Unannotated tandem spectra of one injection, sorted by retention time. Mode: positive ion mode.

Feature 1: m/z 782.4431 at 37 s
256.8196 <100>
254.8225 <59>
258.8164 <35>
314.7777 <34>
372.7362 <29>
198.8612 <27>
80.9472 <25>
374.7322 <24>
196.8640 <22>
316.7751 <21>
312.7811 <14>
432.6902 <13>
430.6951 <12>
370.7393 <9>
82.9443 <8>
200.8578 <6>
434.6867 <4>
376.7282 <4>
138.9061 <3>
260.8140 <3>
140.9031 <3>
340.7924 <2>

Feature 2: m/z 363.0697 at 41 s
363.0686 <100>
243.1195 <6>
80.9473 <4>
82.9444 <2>
283.1080 <2>
142.9384 <1>
164.9197 <1>
169.0251 <1>
89.0592 <1>
331.0975 <1>
345.1062 <1>

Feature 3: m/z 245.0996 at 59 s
245.0979 <100>
203.1019 <2>
227.1043 <1>
132.0645 <1>
185.0962 <1>
217.1213 <1>
199.1109 <1>
227.0464 <1>
86.0956 <1>
230.0896 <1>
227.0805 <1>
158.0802 <1>
199.0736 <1>
201.1261 <1>
199.1474 <1>
171.0793 <1>

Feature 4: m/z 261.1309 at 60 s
261.1276 <100>
219.1326 <1>
243.1345 <1>
243.0765 <1>
229.0665 <1>
217.0595 <1>
217.0953 <1>

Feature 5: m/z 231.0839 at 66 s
231.0830 <100>
157.0766 <1>
185.1328 <1>
213.0916 <1>
203.0822 <1>
159.0142 <1>
203.1068 <1>
171.1173 <1>
213.0704 <1>
187.0869 <1>
189.0914 <1>
203.1195 <1>
129.1023 <1>
157.1008 <1>
175.0768 <1>

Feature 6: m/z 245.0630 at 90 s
245.0624 <100>
187.0570 <2>
217.0855 <1>
199.1106 <1>
140.1070 <1>

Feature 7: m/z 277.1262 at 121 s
277.1247 <100>
259.1145 <54>
231.1141 <3>
166.0859 <1>
120.0805 <1>
85.0280 <1>
249.1243 <1>
233.1286 <1>

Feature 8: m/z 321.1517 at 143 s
321.1496 <100>
303.1401 <64>
289.1174 <5>
304.1440 <2>
257.1852 <1>

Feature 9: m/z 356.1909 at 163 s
283.1676 <100>
122.0484 <92>
109.0351 <91>
309.3037 <89>
115.0640 <89>
68.8961 <87>
168.8909 <85>
345.1848 <85>

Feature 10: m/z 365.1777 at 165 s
365.1754 <100>
347.1660 <40>
348.1722 <2>
347.1294 <1>

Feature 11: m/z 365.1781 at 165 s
365.1760 <100>
347.1664 <38>
347.1253 <2>
319.1329 <1>
348.1740 <1>

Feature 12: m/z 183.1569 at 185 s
165.1458 <100>
183.1567 <8>
155.0848 <2>
149.0954 <1>

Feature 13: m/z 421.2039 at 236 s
404.1699 <100>
403.1396 <86>
404.1340 <69>
403.1917 <57>
361.1363 <56>
376.1416 <52>
358.1298 <51>
375.1523 <50>
358.1653 <45>
389.1310 <42>
376.1750 <35>
362.1576 <34>
404.2461 <33>
386.1265 <33>
330.1383 <33>

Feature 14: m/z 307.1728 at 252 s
185.1358 <100>
307.1721 <69>
186.1390 <8>
153.1096 <2>
105.0330 <1>
85.0835 <1>
275.1464 <1>

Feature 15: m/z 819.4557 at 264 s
819.4526 <100>
819.6442 <3>

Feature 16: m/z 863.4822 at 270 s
863.4794 <100>
863.6874 <3>
863.6244 <3>

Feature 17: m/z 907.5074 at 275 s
907.5041 <100>
907.6572 <4>
907.7263 <3>

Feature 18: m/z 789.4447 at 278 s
789.4417 <100>

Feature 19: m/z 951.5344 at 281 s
951.5295 <100>
951.7690 <3>

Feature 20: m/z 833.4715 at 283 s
833.4686 <100>
833.6021 <4>
833.6662 <4>

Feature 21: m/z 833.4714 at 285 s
833.4680 <100>
833.6017 <4>
833.6653 <4>

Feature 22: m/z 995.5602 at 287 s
995.5555 <100>
185.0267 <2>

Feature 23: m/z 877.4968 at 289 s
877.4937 <100>
877.6408 <3>
877.7061 <3>

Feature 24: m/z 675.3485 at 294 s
675.3464 <100>
176.1064 <25>
601.3461 <24>
602.3492 <9>
177.1105 <3>
234.1111 <3>
206.1174 <3>
216.1012 <1>
293.1493 <1>
316.2249 <1>

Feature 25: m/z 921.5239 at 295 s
921.5199 <100>
185.0261 <1>

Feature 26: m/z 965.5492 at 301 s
965.5454 <100>
965.7916 <4>
965.7128 <4>

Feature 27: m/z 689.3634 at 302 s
689.3612 <100>
190.1218 <25>
248.1270 <23>
615.3604 <20>
220.1322 <11>
616.3646 <8>
191.1257 <3>
249.1303 <3>
307.1634 <3>
221.1350 <1>
533.2812 <1>
230.1169 <1>
308.1669 <1>
266.1367 <1>

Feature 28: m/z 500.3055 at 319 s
201.1113 <100>
289.1637 <21>
245.1368 <18>
333.1881 <7>
330.2344 <6>
89.0593 <5>
440.1404 <5>
133.0852 <3>
472.1729 <3>
218.0978 <3>
201.2089 <3>
219.1014 <3>
201.1912 <3>
82.9597 <3>
280.0214 <3>
74.0118 <3>
482.2134 <3>
61.9115 <2>

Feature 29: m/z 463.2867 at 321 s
463.2835 <100>
435.1834 <1>

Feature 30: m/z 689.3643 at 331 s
689.3630 <100>
176.1064 <36>
601.3456 <32>
206.1161 <5>
234.1125 <4>
602.3531 <4>
177.1126 <2>
184.0724 <2>
349.1815 <1>
393.2104 <1>
133.0851 <1>
498.5076 <1>
154.1365 <1>
464.2300 <1>
61.0754 <1>
156.1014 <1>
542.6122 <1>
293.1468 <1>
502.8371 <1>
78.9393 <1>
332.9023 <1>
133.1008 <1>

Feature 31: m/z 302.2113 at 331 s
302.2102 <100>
146.0961 <1>
284.1253 <1>
284.0917 <1>
270.1841 <1>
284.1667 <1>
256.1366 <1>
274.1472 <1>
242.0816 <1>
242.1205 <1>
274.1073 <1>

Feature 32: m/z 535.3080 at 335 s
517.1774 <100>
177.0908 <88>
471.1960 <74>
203.1063 <65>
153.0534 <63>
137.0957 <63>
175.0751 <61>
473.2142 <60>
217.0842 <54>
217.1220 <53>
445.8825 <52>
485.1806 <52>
165.1255 <51>
163.0746 <51>
165.0909 <41>
135.0807 <40>
503.1875 <38>
163.1130 <38>
173.0967 <37>
438.9392 <37>
191.1054 <36>
207.1011 <35>

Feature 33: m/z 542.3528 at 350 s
215.1267 <100>
259.1545 <24>
303.1790 <22>
133.0856 <9>
359.0499 <8>
503.9749 <7>
226.9683 <7>
521.2917 <7>
452.8457 <7>
128.0747 <6>
470.3030 <6>
264.7984 <6>
172.1224 <6>

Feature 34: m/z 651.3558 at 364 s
651.3533 <100>

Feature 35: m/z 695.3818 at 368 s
695.3784 <100>

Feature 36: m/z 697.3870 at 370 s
697.3850 <100>
607.3657 <1>
428.2820 <1>
185.0219 <1>
523.6730 <1>
386.2857 <1>
273.7438 <1>
419.6514 <1>
66.9306 <1>
125.0757 <1>
80.9305 <1>
304.2485 <1>
237.8631 <1>
100.9431 <1>

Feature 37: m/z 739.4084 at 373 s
739.4054 <100>

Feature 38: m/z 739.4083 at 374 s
739.4053 <100>
739.5186 <4>
739.5685 <3>

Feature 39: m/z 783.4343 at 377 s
783.4313 <100>
783.6113 <3>

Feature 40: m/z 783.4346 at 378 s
783.4324 <100>

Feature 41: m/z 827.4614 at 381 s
827.4581 <100>
827.6523 <3>

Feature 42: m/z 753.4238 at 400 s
753.4211 <100>
323.2575 <1>

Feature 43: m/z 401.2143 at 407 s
401.2131 <100>
400.3561 <10>
401.3573 <4>

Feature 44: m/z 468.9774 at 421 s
468.9763 <100>
174.0670 <12>
169.0127 <6>
175.0747 <5>
186.0154 <2>
342.0718 <1>
326.9505 <1>
300.9711 <1>
324.0616 <1>
176.0781 <1>

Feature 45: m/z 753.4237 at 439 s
753.4207 <100>

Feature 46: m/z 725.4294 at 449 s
725.4260 <100>

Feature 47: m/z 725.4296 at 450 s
725.4261 <100>
709.4429 <1>

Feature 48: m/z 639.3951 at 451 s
511.3432 <100>
493.3334 <27>
87.0438 <9>
183.1379 <7>
356.6511 <7>
120.0025 <5>
602.2452 <5>
525.1865 <5>
121.0291 <5>
302.2076 <5>
534.2150 <5>
415.3244 <4>
160.8392 <4>
482.2308 <4>
54.9082 <4>
100.9710 <4>
223.2216 <4>

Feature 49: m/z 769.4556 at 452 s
769.4523 <100>

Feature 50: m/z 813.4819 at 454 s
813.4785 <100>
813.6077 <4>
813.6679 <3>

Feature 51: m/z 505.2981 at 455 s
505.2949 <100>
504.2806 <19>

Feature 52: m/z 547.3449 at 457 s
547.3033 <100>

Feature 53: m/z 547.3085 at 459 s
547.3048 <100>

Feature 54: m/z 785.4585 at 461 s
725.4336 <100>
785.4570 <100>
707.4223 <36>
689.4133 <17>
767.4394 <14>
529.3504 <9>
511.3425 <5>
194.2224 <4>
438.1107 <3>
740.8295 <3>
749.4336 <3>
747.4510 <3>
552.8915 <3>
184.0729 <3>
671.4045 <3>
160.9991 <3>
204.1058 <3>
526.4026 <3>
66.9357 <2>
89.0593 <2>
89.8881 <2>
59.9586 <2>

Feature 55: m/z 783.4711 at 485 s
783.4745 <100>
537.3179 <16>
184.0723 <11>
199.1313 <10>
637.4360 <9>
275.1220 <6>
747.4276 <6>
417.7314 <6>
556.0346 <6>
131.1238 <6>
537.4165 <6>
477.7004 <6>
84.9990 <5>
534.6693 <5>
389.4548 <5>
295.0718 <5>
199.0500 <5>
130.9577 <5>
100.1401 <5>
561.3076 <5>
114.8543 <5>
312.8559 <5>

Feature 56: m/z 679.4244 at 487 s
679.4266 <100>
89.0587 <12>
551.2663 <11>
133.0847 <11>
249.1857 <8>
203.1047 <8>
225.1262 <7>
109.0642 <6>
184.0715 <5>
347.1790 <5>
402.0293 <5>
107.1056 <5>
197.1161 <5>
333.1313 <5>
94.0490 <5>
476.1221 <5>
121.1001 <4>
221.1341 <4>
82.9783 <4>
71.9231 <4>

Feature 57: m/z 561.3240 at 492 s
561.3218 <100>

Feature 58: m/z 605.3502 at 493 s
605.3483 <100>

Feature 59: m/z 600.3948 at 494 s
257.1729 <100>
210.0122 <17>
50.0673 <13>
388.8170 <13>
286.2650 <13>
393.0477 <13>
241.9757 <12>
195.8377 <12>
479.7163 <12>
106.9272 <12>
137.9643 <12>
478.0911 <11>
152.0239 <11>
153.0678 <11>
135.8902 <11>
514.5826 <11>
233.0735 <11>
208.1679 <11>
474.8367 <11>
167.1817 <11>
215.7482 <11>
111.1312 <11>

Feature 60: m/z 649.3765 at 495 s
649.3741 <100>
195.0022 <3>
349.2325 <1>
184.0726 <1>
350.2367 <1>

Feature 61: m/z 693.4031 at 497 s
693.4019 <100>
323.2570 <78>
89.0589 <8>
133.0846 <6>
187.2033 <4>
448.3351 <3>
337.0081 <3>
517.2101 <3>
79.8907 <3>
356.9185 <3>
488.0721 <3>
320.9897 <2>
255.2475 <2>
64.9123 <2>
70.0899 <2>

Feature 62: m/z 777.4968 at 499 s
777.4931 <100>
184.0743 <1>

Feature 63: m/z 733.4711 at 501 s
733.4681 <100>

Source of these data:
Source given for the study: environmental samples
Acquired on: LTQ Orbitrap Elite
Study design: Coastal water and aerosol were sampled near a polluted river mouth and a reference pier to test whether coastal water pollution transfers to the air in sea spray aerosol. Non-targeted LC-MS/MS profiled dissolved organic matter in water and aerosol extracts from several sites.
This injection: site: Imperial Beach; setting: surf zone; material: seawater or river water; extract: PPL solid-phase extraction; latitude and longitude as deposited: 32.58 N, 117.13 W; method: LC-MS/MS positive mode, LTQ Orbitrap Elite
Data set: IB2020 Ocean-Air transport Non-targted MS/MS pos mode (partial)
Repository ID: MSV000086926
